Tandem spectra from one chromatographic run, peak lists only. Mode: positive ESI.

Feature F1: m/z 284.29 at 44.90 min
129.10(22)
140.65(15)
158.96(22)
217.01(22)
219.18(12)
224.89(18)
239.25(11)
247.25(21)
259.13(13)
265.25(23)
268.09(19)
277.68(5)
284.29(100)

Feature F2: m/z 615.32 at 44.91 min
158.97(25)
174.94(31)
179.25(26)
264.12(47)
362.96(39)
379.92(25)
421.16(27)
430.93(41)
452.83(27)
580.88(31)
590.97(33)
591.38(39)
593.71(31)
603.09(24)
611.62(33)
613.31(25)
615.32(100)
615.69(25)

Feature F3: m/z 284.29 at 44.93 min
116.11(16)
124.71(19)
125.27(15)
148.00(23)
148.94(11)
149.87(6)
150.94(4)
172.16(22)
195.13(24)
199.10(20)
202.09(18)
218.91(14)
233.04(11)
284.29(100)
284.33(14)

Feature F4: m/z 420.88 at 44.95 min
121.35(4)
147.14(6)
172.12(5)
175.66(5)
205.02(5)
216.50(5)
216.92(8)
226.95(5)
230.98(5)
270.29(5)
312.36(7)
316.67(5)
342.93(4)
354.28(4)
354.37(100)
355.38(25)
377.35(15)
421.19(8)

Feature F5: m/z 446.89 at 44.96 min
106.95(27)
107.97(27)
175.06(25)
184.21(35)
197.87(25)
226.95(100)
227.00(24)
241.00(32)
242.92(62)
243.94(27)
290.01(34)
310.90(25)
311.93(27)
337.99(29)
376.35(27)
381.30(43)
381.35(39)
444.82(38)

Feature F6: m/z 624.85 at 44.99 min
106.95(28)
158.96(50)
216.93(24)
226.95(100)
226.99(22)
228.96(24)
245.15(23)
352.90(40)
353.17(22)
418.94(25)
422.87(41)
488.85(22)
490.06(28)
497.38(25)
594.37(26)
600.72(28)
621.43(25)
621.90(25)

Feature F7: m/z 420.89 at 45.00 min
158.96(8)
160.02(5)
216.93(15)
217.87(5)
217.92(5)
217.98(5)
218.92(9)
248.12(5)
262.85(5)
317.80(5)
333.27(6)
354.37(100)
355.18(5)
355.38(21)
377.36(26)
377.40(5)
378.38(5)
421.25(5)

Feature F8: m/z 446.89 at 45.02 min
61.29(28)
97.08(35)
107.96(29)
156.15(32)
174.95(30)
226.96(100)
227.94(32)
242.93(40)
243.94(35)
338.38(30)
376.36(44)
377.34(27)
381.29(36)
403.27(29)
444.30(39)
445.27(46)
445.29(47)
445.34(33)

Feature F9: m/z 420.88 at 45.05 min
46.27(6)
93.85(7)
199.14(7)
216.92(11)
218.91(6)
226.95(15)
254.25(6)
297.97(6)
354.33(6)
354.37(100)
354.99(7)
355.38(20)
355.43(6)
355.45(6)
356.41(8)
363.94(7)
376.34(10)
378.35(7)

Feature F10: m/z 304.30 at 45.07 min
68.49(35)
91.68(27)
92.06(35)
97.15(32)
157.62(27)
168.99(29)
192.45(29)
212.24(22)
228.36(37)
259.13(29)
265.17(24)
278.93(29)
281.83(16)
290.63(32)
302.15(24)
302.21(14)
304.30(100)
304.36(23)

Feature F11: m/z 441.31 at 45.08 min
56.31(23)
203.29(20)
213.01(24)
226.95(23)
302.27(20)
307.96(29)
308.19(19)
315.17(24)
315.88(19)
316.97(26)
362.95(27)
371.16(28)
371.25(22)
376.35(53)
384.25(21)
411.24(22)
441.31(100)
441.37(20)

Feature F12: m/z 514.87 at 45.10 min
174.94(43)
226.95(100)
242.92(63)
243.94(47)
259.13(44)
269.26(46)
310.91(62)
334.85(42)
361.75(41)
362.92(47)
363.91(51)
376.35(42)
378.90(99)
421.33(46)
512.83(72)
512.84(82)
512.87(54)
514.99(49)

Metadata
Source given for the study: mouse
Instrument: maXis
Data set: Autism MIA mouse model 20140808
Tags: proteomics
